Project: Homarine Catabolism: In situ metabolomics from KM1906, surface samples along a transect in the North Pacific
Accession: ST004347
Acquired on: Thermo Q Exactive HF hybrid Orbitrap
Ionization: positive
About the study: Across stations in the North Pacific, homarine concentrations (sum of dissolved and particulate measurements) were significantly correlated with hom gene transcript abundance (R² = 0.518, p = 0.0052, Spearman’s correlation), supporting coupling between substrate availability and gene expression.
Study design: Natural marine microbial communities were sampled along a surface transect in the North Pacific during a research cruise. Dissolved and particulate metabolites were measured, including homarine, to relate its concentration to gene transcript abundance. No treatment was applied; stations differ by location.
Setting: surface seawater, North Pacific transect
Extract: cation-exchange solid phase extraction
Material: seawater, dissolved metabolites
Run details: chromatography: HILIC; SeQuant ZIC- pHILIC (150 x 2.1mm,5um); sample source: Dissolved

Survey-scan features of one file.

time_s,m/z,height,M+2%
142,139.018,5.6e4,-
142,226.211,2.2e4,-
142,251.223,2.1e4,-
142,184.108,1.5e4,-
143,112.062,1.0e5,-
143,141.113,9.1e4,-
143,123.027,3.0e4,-
143,97.992,2.9e4,-
143,213.160,2.9e4,-
143,123.041,2.4e4,-
143,134.097,2.0e4,-
144,168.946,2.8e4,-
144,129.102,2.6e4,-
144,75.094,2.0e4,-
145,170.071,9.1e4,-
145,157.097,2.9e4,-
145,88.096,2.1e4,-
145,178.986,2.0e4,-
146,212.033,3.5e4,-
146,314.148,2.0e4,-
146,153.077,1.9e4,-
146,284.171,1.7e4,-
146,144.928,5.4e4,-
146,148.059,5.3e4,-
146,234.918,2.6e4,-
146,319.055,1.7e4,-
146,188.027,1.6e4,-
146,194.080,1.6e4,-
147,94.029,3.6e4,-
147,117.103,2.4e4,-
147,166.975,1.9e4,-
147,88.022,1.8e4,-
147,278.211,1.7e4,-
147,272.961,1.6e4,-
149,113.079,2.2e4,-
149,202.107,1.7e4,-
150,187.050,6.2e4,-
150,72.045,3.4e4,-
150,355.934,2.3e4,-
150,218.936,2.1e4,-
150,288.123,2.0e4,-
150,316.196,1.8e4,-
150,162.066,1.7e4,-
150,155.082,1.6e4,-
151,353.936,4.9e4,-
151,243.055,3.4e4,-
151,256.059,2.9e4,-
151,339.088,2.2e4,-
151,126.066,2.0e4,-
151,158.097,1.9e4,-
151,149.117,1.7e4,-
152,150.091,2.1e4,-
152,195.113,2.0e4,-
152,136.102,1.7e4,-
153,126.128,2.4e4,-
153,204.065,2.2e4,-
153,95.019,1.9e4,-
153,100.040,1.7e4,-
153,262.144,1.6e4,-
153,139.087,1.6e4,-
154,225.160,6.6e4,-
154,286.117,6.2e4,-
154,360.248,6.0e4,-
154,192.096,5.5e4,-
154,139.058,2.8e4,-
154,358.235,2.6e4,-
154,176.061,2.3e4,-
154,112.112,2.0e4,-
154,113.060,1.7e4,-
155,315.191,5.8e4,-
155,184.061,4.7e4,-
155,244.002,3.9e4,-
155,414.063,2.6e4,-
155,208.181,2.2e4,-
155,382.961,2.2e4,-
155,185.071,1.8e4,-
155,521.359,1.8e4,-
155,185.117,1.7e4,-
155,159.065,1.6e4,-
155,398.994,1.6e4,-
156,226.051,5.2e4,-
156,162.033,3.3e4,-
156,193.102,2.1e4,-
156,142.098,1.8e4,-
156,136.102,1.8e4,-
157,123.056,8.7e4,-
157,135.055,3.6e4,-
157,328.164,1.5e4,-
157,133.105,3.1e4,-
157,150.027,2.3e4,-
157,493.328,1.8e4,-
157,150.128,1.8e4,-
158,242.968,4.7e4,-
158,246.243,1.6e4,-
159,101.060,2.3e4,-
159,147.067,1.7e4,-
160,197.154,1.7e4,-
160,139.075,1.6e4,-
160,136.039,1.5e4,-
162,215.045,3.2e4,-
163,157.170,2.4e4,-
163,99.100,1.8e4,-
163,275.278,1.6e4,-
163,136.112,1.5e4,-
164,124.097,4.6e4,-
164,191.053,3.0e4,-
164,178.123,2.1e4,-
164,288.253,1.8e4,-
164,115.051,1.8e4,-
164,151.087,1.7e4,-
165,256.059,2.1e4,-
165,169.122,1.7e4,-
165,123.117,1.5e4,-
166,181.122,1.8e4,-
166,88.022,1.7e4,-
167,141.113,8.2e4,-
167,84.056,3.8e4,-
167,140.082,1.8e4,-
167,104.037,1.7e4,-
167,391.961,1.6e4,-
167,144.081,1.5e4,-
167,184.133,1.5e4,-
168,155.107,1.8e4,-
168,227.201,1.7e4,-
168,122.060,1.5e4,-
168,138.091,1.5e4,-
169,128.144,2.4e4,-
169,170.154,1.5e4,-
170,73.065,1.9e4,-
171,313.177,3.9e4,-
172,124.112,1.7e4,-
173,333.043,2.6e4,-
173,203.139,2.3e4,-
173,322.910,2.1e4,-
174,708.512,3.7e4,-
174,263.042,2.0e4,-
174,196.081,1.7e4,-
174,117.139,1.6e4,-
174,356.280,1.6e4,-
175,305.107,1.9e4,-
175,193.102,1.9e4,-
176,153.057,1.7e4,-
176,126.055,1.6e4,-
177,131.075,6.0e4,-
177,400.888,6.0e4,-
177,165.139,2.0e4,-
177,101.079,2.0e4,-
177,155.045,2.0e4,-
177,191.013,1.8e4,-
177,460.270,1.7e4,-
177,297.042,1.7e4,-
177,160.023,1.7e4,-
177,240.066,1.6e4,-
177,149.117,1.6e4,-
177,136.112,1.6e4,-
177,280.045,1.5e4,-
178,318.028,3.9e4,-
178,150.027,2.5e4,-
178,521.359,2.2e4,-
178,85.051,2.1e4,-
178,193.095,1.9e4,-
178,137.057,1.9e4,-
178,113.060,1.8e4,-
178,142.004,1.7e4,-
178,185.117,1.5e4,-
179,123.056,3.7e4,-
179,227.307,2.0e4,-
179,140.071,1.9e4,-
179,113.046,1.6e4,-
179,105.034,1.6e4,-
179,164.107,1.5e4,-
180,125.082,2.2e4,-
180,97.051,1.7e4,-
180,137.035,1.7e4,-
180,251.985,1.7e4,-
181,250.051,3.2e4,-
181,396.916,2.8e4,-
181,144.081,2.0e4,-
181,382.130,1.8e4,-
181,136.062,1.7e4,-
181,197.021,1.6e4,-
182,96.056,4.2e4,-
182,124.112,2.4e4,-
182,148.051,1.6e4,-
183,225.135,2.5e4,-
183,179.064,2.1e4,-
183,234.134,1.9e4,-
183,104.107,1.7e4,-
184,86.084,1.9e4,-
184,230.175,1.7e4,-
185,170.154,1.7e4,-
185,111.081,1.5e4,-
186,141.113,7.7e4,-
186,138.066,3.0e4,-
186,235.081,3.0e4,-
187,399.891,1.6e4,-
187,335.978,4.0e4,-
187,176.071,2.3e4,-
187,122.060,2.2e4,-
187,233.186,2.1e4,-
187,209.154,2.1e4,-
187,93.104,1.6e4,-
187,155.082,1.6e4,-
187,90.111,1.5e4,-
188,162.055,2.8e4,-
188,146.081,1.8e4,-
189,191.164,2.3e4,-
189,112.112,1.9e4,-
189,338.056,1.8e4,-
189,168.102,1.7e4,-
189,208.935,1.6e4,-
190,216.096,3.4e4,-
190,183.149,3.0e4,-
190,709.516,1.9e4,-
190,117.066,1.7e4,-
191,120.066,1.7e4,-
191,158.081,1.6e4,-
192,182.081,1.9e4,-
192,227.302,1.9e4,-
192,142.004,1.8e4,-
192,104.107,1.7e4,-
194,113.079,2.5e4,-
194,214.050,2.2e4,-
195,84.058,3.2e4,-
195,497.970,1.7e4,-
195,106.066,1.6e4,-
195,246.243,1.6e4,-
196,156.044,2.7e4,-
196,114.105,2.7e4,-
196,153.066,2.2e4,-
196,196.097,1.6e4,-
198,278.903,1.9e4,-
199,186.066,3.9e4,-
199,208.108,3.2e4,-
199,478.865,2.5e4,-
199,428.276,2.0e4,-
199,230.085,1.9e4,-
199,171.055,1.7e4,-
200,184.181,9.2e4,-
200,322.910,1.8e4,-
200,167.082,1.7e4,-
200,125.096,1.6e4,-
200,121.053,5.7e4,-
200,302.306,1.9e4,-
200,181.015,1.5e4,-
201,113.071,2.8e4,-
201,211.169,1.5e4,-
201,415.211,1.5e4,-
203,234.918,1.9e4,-
203,73.065,1.7e4,-
204,151.050,4.6e4,-
204,101.079,1.9e4,-
204,199.054,1.7e4,-
204,166.108,1.5e4,-
206,174.033,1.8e4,-
207,135.055,4.6e4,-
207,164.034,3.5e4,-
209,126.055,2.6e4,-
210,123.027,2.8e4,-
210,208.181,2.0e4,-
211,228.123,2.0e4,-
211,153.077,1.7e4,-
211,112.112,1.6e4,-
212,128.082,2.1e4,-
212,304.248,1.8e4,-
213,181.122,2.1e4,-
213,218.211,1.8e4,-
213,105.034,1.7e4,-
213,384.146,1.7e4,-
213,126.092,1.6e4,-
213,212.165,1.5e4,-
214,236.952,4.6e4,-
214,141.038,3.5e4,-
214,169.122,1.8e4,-
214,302.306,1.6e4,-
214,141.066,1.6e4,-
215,394.353,2.3e4,-
215,157.170,2.2e4,-
215,273.254,1.9e4,-
215,158.081,1.8e4,-
215,172.133,1.7e4,-
215,230.085,1.6e4,-
216,185.092,2.6e4,-
217,175.050,4.7e4,-
217,264.160,1.9e4,-
217,227.201,1.8e4,-
217,196.170,1.8e4,-
217,136.076,1.7e4,-
217,104.037,1.5e4,-
218,234.918,2.1e4,-
218,460.270,1.9e4,-
218,184.038,1.8e4,-
218,154.050,1.7e4,-
218,100.040,1.7e4,-
218,229.118,1.6e4,-
219,218.936,1.8e4,-
219,182.970,1.5e4,-
220,95.019,2.3e4,-
220,230.065,1.9e4,-
220,123.041,1.6e4,-
220,428.276,1.6e4,-
220,189.149,1.6e4,-
222,117.074,8.2e4,-
222,188.966,4.7e4,-
222,240.066,3.0e4,-
222,177.066,2.7e4,-
222,267.077,1.9e4,-
222,181.015,1.7e4,-
223,88.096,1.8e4,-
224,97.992,2.0e4,-
224,227.298,1.7e4,-
225,315.301,4.2e4,-
225,354.994,1.9e4,-
225,288.253,1.6e4,-
226,173.071,7.4e4,-
226,127.050,4.2e4,-
226,99.068,2.4e4,-
226,157.086,1.5e4,-
227,121.040,6.4e4,-
227,217.061,3.9e4,-
227,128.071,2.5e4,-
227,111.044,1.9e4,-
227,322.910,1.8e4,-
227,366.051,1.7e4,-
227,318.300,1.5e4,-
228,98.061,8.1e4,-
228,159.999,5.2e4,-
228,190.964,4.1e4,-
228,145.097,2.8e4,-
228,204.066,2.7e4,-
228,222.112,1.9e4,-
228,126.066,1.7e4,-
228,202.032,1.7e4,-
228,107.086,1.6e4,-
228,149.014,1.5e4,-
228,425.267,1.5e4,-
228,72.045,1.5e4,-
228,371.327,1.5e4,-
228,136.039,3.4e4,-
228,246.134,2.0e4,-
228,438.379,1.8e4,-
229,216.096,3.7e4,-
229,126.075,1.7e4,-
229,202.217,1.6e4,-
229,153.077,1.5e4,-
229,213.114,1.5e4,-
230,162.066,2.4e4,-
230,302.306,1.7e4,-
231,382.877,2.0e4,-
232,173.092,2.1e4,-
232,126.055,1.9e4,-
232,202.107,1.5e4,-
233,161.005,9.2e4,-
233,166.050,6.0e4,-
233,105.045,4.0e4,-
233,198.149,2.1e4,-
233,297.042,1.8e4,-
234,474.894,2.8e4,-
235,84.058,2.7e4,-
235,117.139,1.7e4,-
235,89.060,1.6e4,-
235,401.887,1.6e4,-
235,117.041,1.5e4,-
236,141.113,7.4e4,-
236,182.118,3.1e4,-
236,399.891,1.8e4,-
237,118.123,9.8e4,-
237,261.121,5.1e4,-
237,165.066,3.6e4,-
237,230.085,2.1e4,-
237,258.279,1.7e4,-
237,262.238,1.5e4,-
237,101.079,1.5e4,-
237,113.060,1.5e4,-
237,304.176,1.5e4,-
238,275.175,1.6e4,-
239,162.055,2.7e4,-
239,125.037,2.1e4,-
239,391.961,2.0e4,-
239,158.097,1.9e4,-
239,117.066,1.6e4,-
239,104.037,1.5e4,-
240,160.097,2.8e4,-
240,115.087,2.4e4,-
240,227.295,1.9e4,-
240,101.060,1.5e4,-
241,416.374,1.7e4,-
241,60.058,1.6e4,-
242,199.169,2.6e4,-
242,209.102,2.5e4,-
242,340.348,1.5e4,-
242,207.090,3.0e4,-
242,338.056,2.9e4,-
242,177.066,1.9e4,-
242,180.066,1.8e4,-
242,246.243,1.7e4,-
242,168.066,1.7e4,-
243,89.080,6.8e4,-
243,186.113,2.3e4,-
243,126.044,2.2e4,-
